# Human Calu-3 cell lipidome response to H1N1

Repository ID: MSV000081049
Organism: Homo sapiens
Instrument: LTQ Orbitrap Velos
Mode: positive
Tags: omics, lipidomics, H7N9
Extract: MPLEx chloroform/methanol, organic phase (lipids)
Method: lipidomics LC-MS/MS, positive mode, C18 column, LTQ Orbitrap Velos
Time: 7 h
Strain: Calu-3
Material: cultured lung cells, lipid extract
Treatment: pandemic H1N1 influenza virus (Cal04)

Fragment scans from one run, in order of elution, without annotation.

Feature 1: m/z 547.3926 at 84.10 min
mz_values = np.array([133.084, 193.010, 263.015, 292.232, 305.134])
intensity_values = np.array([125, 145, 113, 44, 1000])

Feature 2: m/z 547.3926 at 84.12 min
mz_values = np.array([305.095, 323.144, 417.347, 435.193, 487.220, 488.320, 489.241, 529.492, 530.398])
intensity_values = np.array([1000, 220, 58, 612, 115, 48, 90, 227, 396])

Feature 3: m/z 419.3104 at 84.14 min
mz_values = np.array([109.100, 126.159, 135.079, 141.141, 149.021, 164.837, 199.095, 207.968, 223.975, 275.970, 293.097, 303.162, 318.965, 335.832, 339.982, 359.035, 360.834, 361.014, 361.168, 362.928, 401.230])
intensity_values = np.array([71, 44, 297, 43, 1000, 47, 41, 72, 53, 146, 51, 50, 134, 51, 69, 72, 674, 60, 80, 43, 69])

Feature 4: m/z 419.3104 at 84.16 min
mz_values = np.array([127.067, 149.003, 167.078, 275.044, 293.197, 359.189, 361.169, 375.201, 383.317, 401.252, 402.234])
intensity_values = np.array([516, 114, 46, 1000, 311, 175, 96, 42, 45, 285, 186])

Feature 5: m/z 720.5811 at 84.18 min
mz_values = np.array([183.999, 579.620, 594.385, 635.186, 660.330, 662.438, 678.300, 684.167, 685.548, 702.081, 702.751, 703.646])
intensity_values = np.array([1000, 53, 42, 43, 97, 74, 54, 71, 57, 107, 139, 131])

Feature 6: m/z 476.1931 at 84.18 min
mz_values = np.array([95.084, 100.111, 106.875, 109.097, 111.116, 116.867, 117.131, 119.961, 133.084, 149.021, 149.043, 177.109, 211.219, 221.081, 223.973, 224.976, 225.039, 239.091, 281.047, 295.098, 299.057, 334.173, 417.851, 448.351])
intensity_values = np.array([80, 59, 46, 43, 50, 44, 45, 47, 1000, 79, 375, 215, 46, 375, 75, 53, 451, 165, 190, 96, 262, 56, 85, 47])

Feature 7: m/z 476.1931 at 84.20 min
mz_values = np.array([308.149, 369.075, 416.308, 457.394, 458.354, 459.269])
intensity_values = np.array([41, 56, 85, 76, 142, 1000])

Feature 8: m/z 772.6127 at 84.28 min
mz_values = np.array([183.947, 644.853, 646.323, 713.266, 729.681, 730.904, 736.167, 754.549, 755.613, 772.614])
intensity_values = np.array([1000, 46, 41, 176, 91, 56, 48, 122, 65, 875])

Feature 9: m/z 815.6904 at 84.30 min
mz_values = np.array([184.000, 223.210, 393.096, 402.301, 409.251, 490.198, 521.238, 549.605, 559.353, 575.443, 577.360, 593.525, 640.456, 657.372, 674.623, 691.902, 709.297, 712.885, 715.531, 726.538, 737.529, 741.863, 754.354, 755.600, 756.691, 757.543, 769.397, 771.948, 780.862, 783.286, 783.944, 785.045, 787.387, 797.676, 798.554, 806.504])
intensity_values = np.array([1000, 68, 86, 70, 91, 71, 70, 84, 111, 109, 48, 119, 48, 50, 78, 121, 143, 201, 94, 49, 48, 183, 58, 297, 291, 375, 51, 172, 81, 93, 139, 59, 90, 731, 383, 130])

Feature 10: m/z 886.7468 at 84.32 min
mz_values = np.array([184.028, 185.099, 410.404, 453.308, 515.252, 580.540, 602.449, 603.627, 627.551, 630.732, 659.108, 689.771, 700.209, 716.571, 727.058, 729.564, 741.255, 768.368, 782.850, 798.169, 826.168, 826.894, 828.129, 829.189, 837.312, 842.375, 843.230, 844.441, 850.579, 859.389, 860.603, 864.740, 868.639, 869.383, 869.988, 880.498])
intensity_values = np.array([1000, 270, 56, 66, 50, 59, 85, 66, 54, 108, 80, 52, 53, 73, 54, 53, 106, 50, 57, 54, 86, 114, 172, 202, 95, 89, 148, 93, 213, 79, 66, 56, 290, 143, 162, 71])

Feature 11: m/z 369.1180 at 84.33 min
mz_values = np.array([147.064, 149.043, 167.053, 225.040, 281.047, 283.905, 299.057, 327.073, 369.120])
intensity_values = np.array([76, 1000, 200, 44, 352, 44, 439, 256, 195])

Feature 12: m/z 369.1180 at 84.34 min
mz_values = np.array([147.036, 281.040, 299.165, 308.911, 327.237, 351.147])
intensity_values = np.array([162, 1000, 44, 73, 78, 97])

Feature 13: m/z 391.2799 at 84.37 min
mz_values = np.array([113.051, 148.955, 166.949, 260.970, 279.099, 331.105, 373.259])
intensity_values = np.array([236, 854, 181, 282, 1000, 42, 102])

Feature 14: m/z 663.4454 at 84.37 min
mz_values = np.array([439.197, 495.259, 551.320, 607.382])
intensity_values = np.array([138, 1000, 716, 181])

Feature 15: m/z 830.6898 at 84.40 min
mz_values = np.array([184.017, 770.803, 812.714])
intensity_values = np.array([1000, 40, 63])

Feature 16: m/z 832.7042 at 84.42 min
mz_values = np.array([183.978, 185.039])
intensity_values = np.array([1000, 66])

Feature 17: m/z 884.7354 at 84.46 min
mz_values = np.array([184.049, 824.805, 866.427, 867.260])
intensity_values = np.array([1000, 85, 55, 125])

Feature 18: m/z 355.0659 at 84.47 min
mz_values = np.array([103.074, 266.995, 268.974, 285.006, 355.065])
intensity_values = np.array([102, 168, 45, 1000, 990])

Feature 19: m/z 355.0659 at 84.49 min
mz_values = np.array([103.062, 175.135, 266.940, 285.104, 336.260, 337.233, 339.110])
intensity_values = np.array([121, 96, 1000, 45, 48, 181, 53])

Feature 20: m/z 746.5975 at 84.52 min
mz_values = np.array([184.005, 547.329, 605.591, 686.467, 703.632, 727.819, 728.734, 729.656])
intensity_values = np.array([1000, 114, 235, 46, 47, 52, 92, 76])

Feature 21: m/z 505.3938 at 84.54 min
mz_values = np.array([221.052, 264.907, 277.174, 309.081, 319.344, 347.225, 349.281, 351.200, 379.308, 389.387, 399.300, 405.377, 407.397, 417.275, 419.154, 427.199, 435.207, 445.286, 446.114, 447.318, 459.494, 462.494, 463.701, 469.864, 470.464, 473.311, 487.428, 488.473, 489.093, 496.299, 497.138])
intensity_values = np.array([55, 41, 59, 44, 59, 69, 52, 139, 43, 73, 57, 40, 42, 72, 54, 40, 54, 302, 138, 230, 57, 40, 72, 78, 41, 69, 1000, 550, 47, 122, 112])

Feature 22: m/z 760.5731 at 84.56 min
mz_values = np.array([183.977, 505.248, 547.455, 619.670, 701.110, 742.716, 743.688])
intensity_values = np.array([1000, 55, 73, 41, 45, 98, 83])

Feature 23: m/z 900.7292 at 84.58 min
mz_values = np.array([184.037, 311.250, 511.273, 520.484, 548.496, 601.628, 603.691, 615.655, 621.655, 636.646, 673.685, 739.593, 758.797, 768.589, 812.760, 815.633, 826.916, 840.381, 841.581, 842.664, 864.089, 865.933, 878.553, 882.156, 882.829, 883.795, 891.035, 892.565])
intensity_values = np.array([1000, 55, 40, 91, 49, 294, 160, 59, 86, 71, 51, 82, 41, 43, 56, 87, 77, 111, 834, 92, 49, 54, 42, 145, 242, 510, 61, 40])

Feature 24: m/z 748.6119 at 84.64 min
mz_values = np.array([183.986, 185.051, 364.235, 563.624, 607.680, 688.180, 729.766, 730.703, 731.702])
intensity_values = np.array([1000, 73, 91, 66, 50, 81, 43, 152, 69])

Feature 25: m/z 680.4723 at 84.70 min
mz_values = np.array([189.009, 215.179, 311.366, 397.300, 406.398, 413.205, 446.901, 486.196, 523.276, 534.142, 553.353, 563.437, 564.346, 568.381, 592.615, 595.069, 598.395, 604.442, 606.349, 608.533, 617.483, 619.740, 620.572, 621.404, 622.208, 624.493, 636.661, 644.345, 645.452, 657.755, 662.476, 663.463])
intensity_values = np.array([42, 46, 73, 58, 58, 55, 57, 47, 41, 57, 41, 53, 66, 65, 40, 226, 70, 55, 78, 49, 46, 71, 263, 123, 223, 394, 52, 86, 51, 59, 1000, 762])

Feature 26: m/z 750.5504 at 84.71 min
mz_values = np.array([184.071, 185.074, 186.075, 387.283, 398.989, 399.989, 400.991])
intensity_values = np.array([1000, 224, 63, 49, 55, 60, 120])

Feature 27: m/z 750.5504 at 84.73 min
mz_values = np.array([184.031, 185.049, 335.243, 361.138, 364.267, 370.148, 387.401, 389.674, 390.333, 434.297, 458.197, 459.272, 467.450, 542.405, 562.718, 569.826, 590.186, 591.359, 609.789, 616.034, 618.310, 652.545, 663.550, 665.258, 687.390, 690.365, 691.742, 692.770, 705.597, 707.636, 709.882, 715.135, 719.997, 732.144, 732.925, 733.869])
intensity_values = np.array([1000, 128, 52, 113, 408, 60, 154, 71, 247, 52, 53, 51, 53, 56, 53, 50, 56, 57, 92, 69, 51, 60, 92, 215, 95, 392, 551, 179, 206, 106, 46, 89, 172, 352, 773, 51])

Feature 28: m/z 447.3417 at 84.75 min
mz_values = np.array([149.021, 222.975])
intensity_values = np.array([1000, 63])

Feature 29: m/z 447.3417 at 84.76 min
mz_values = np.array([99.125, 141.062, 149.042, 289.101, 307.236, 387.122, 389.118, 405.316, 429.323, 430.328, 431.168])
intensity_values = np.array([58, 576, 47, 1000, 284, 83, 106, 60, 362, 153, 182])

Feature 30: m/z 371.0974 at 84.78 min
mz_values = np.array([149.043, 151.040, 195.033, 266.995, 268.975, 281.047, 285.006, 299.058, 355.065])
intensity_values = np.array([140, 47, 66, 178, 57, 85, 1000, 84, 149])

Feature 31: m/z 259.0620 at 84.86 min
mz_values = np.array([72.041, 89.997, 111.075, 120.997, 127.914, 137.089, 138.993, 147.040, 157.031, 170.972, 175.192, 185.063, 189.090, 191.083, 199.152, 200.038, 201.114, 212.175, 213.148, 214.150, 217.061, 223.175, 224.186, 227.035, 231.213, 240.132, 241.171, 242.133])
intensity_values = np.array([45, 65, 47, 53, 54, 91, 46, 103, 143, 41, 376, 184, 302, 50, 415, 104, 70, 41, 78, 86, 497, 92, 90, 181, 350, 186, 1000, 640])

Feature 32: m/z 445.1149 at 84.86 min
mz_values = np.array([109.100, 133.084, 135.080, 149.043, 167.053, 172.888, 195.096, 205.961, 207.963, 222.974, 223.059, 225.040, 264.001, 311.291, 324.982, 341.013, 359.023, 371.200, 445.114])
intensity_values = np.array([46, 66, 46, 494, 94, 41, 103, 64, 104, 62, 47, 134, 53, 46, 68, 687, 1000, 60, 41])

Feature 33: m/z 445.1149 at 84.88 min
mz_values = np.array([195.207, 269.172, 311.278, 371.328, 385.207, 387.050, 388.155, 401.207, 427.349, 428.099, 429.163, 436.803])
intensity_values = np.array([57, 80, 86, 74, 110, 71, 74, 52, 382, 173, 1000, 95])

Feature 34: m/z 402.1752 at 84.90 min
mz_values = np.array([139.019, 153.975, 175.131, 214.102, 234.040, 247.180, 248.175, 254.117, 268.094, 270.141, 275.161, 283.200, 301.052, 307.127, 316.036, 326.222, 328.256, 330.122, 342.247, 344.216, 345.130, 356.032, 357.991, 359.199, 360.164, 365.286, 366.360, 367.178, 370.338, 383.382, 384.161, 385.131, 393.784])
intensity_values = np.array([44, 42, 76, 49, 61, 81, 58, 46, 67, 60, 53, 242, 74, 64, 45, 74, 47, 68, 306, 238, 55, 88, 117, 41, 122, 177, 94, 156, 76, 376, 835, 1000, 43])

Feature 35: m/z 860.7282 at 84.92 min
mz_values = np.array([183.952, 185.033, 186.049, 559.229, 563.784, 589.691, 604.298, 759.859, 799.650, 800.655, 801.694, 803.098, 818.780, 829.472, 842.543, 843.579, 852.151])
intensity_values = np.array([1000, 258, 63, 40, 68, 71, 127, 73, 65, 93, 128, 71, 67, 46, 143, 135, 58])

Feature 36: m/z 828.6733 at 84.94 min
mz_values = np.array([183.979, 545.433, 573.445, 590.388, 600.490, 657.803, 672.793, 687.685, 700.278, 766.296, 767.875, 768.647, 769.552, 771.100, 784.638, 796.121, 806.837, 810.562, 811.485, 819.784])
intensity_values = np.array([1000, 45, 52, 42, 82, 47, 47, 45, 81, 43, 60, 136, 256, 96, 66, 62, 43, 323, 238, 45])

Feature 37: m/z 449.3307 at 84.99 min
mz_values = np.array([103.069, 125.960, 137.998, 149.022, 161.997, 175.099, 179.024, 181.148, 188.792, 194.074, 196.867, 208.984, 223.978, 224.975, 264.981, 265.984, 266.004, 266.983, 304.942, 345.027, 391.231])
intensity_values = np.array([127, 196, 376, 239, 196, 169, 720, 153, 158, 164, 142, 169, 236, 1000, 435, 360, 285, 977, 799, 166, 177])

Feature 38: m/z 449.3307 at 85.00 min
mz_values = np.array([141.107, 265.195, 287.288, 289.047, 290.115, 291.114, 309.278, 347.380, 349.076, 361.314, 364.867, 389.125, 391.082, 403.718, 405.958, 407.178, 413.248, 417.509, 431.350, 432.412, 433.186, 440.873])
intensity_values = np.array([73, 77, 46, 45, 76, 81, 41, 47, 66, 69, 69, 560, 570, 42, 52, 156, 60, 49, 1000, 197, 185, 51])

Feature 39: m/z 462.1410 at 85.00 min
mz_values = np.array([96.046, 112.979, 120.980, 136.999, 162.006, 163.002, 167.890, 178.025, 179.033, 181.026, 222.972, 223.975, 224.974, 235.203, 341.013, 349.831, 354.285, 359.024, 429.073, 459.182, 460.183])
intensity_values = np.array([46, 48, 109, 388, 933, 175, 53, 1000, 497, 71, 422, 805, 210, 61, 146, 49, 62, 229, 67, 93, 176])

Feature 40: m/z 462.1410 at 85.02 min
mz_values = np.array([162.075, 177.898, 179.116, 235.198, 363.082, 372.230, 373.300, 377.178, 385.253, 401.262, 402.311, 403.234, 404.263, 416.004, 419.288, 420.375, 421.169, 443.517, 444.269, 445.218, 446.008, 453.006, 459.267, 460.271])
intensity_values = np.array([49, 263, 72, 44, 43, 42, 107, 40, 40, 66, 237, 149, 167, 94, 65, 52, 48, 285, 382, 1000, 58, 55, 90, 65])
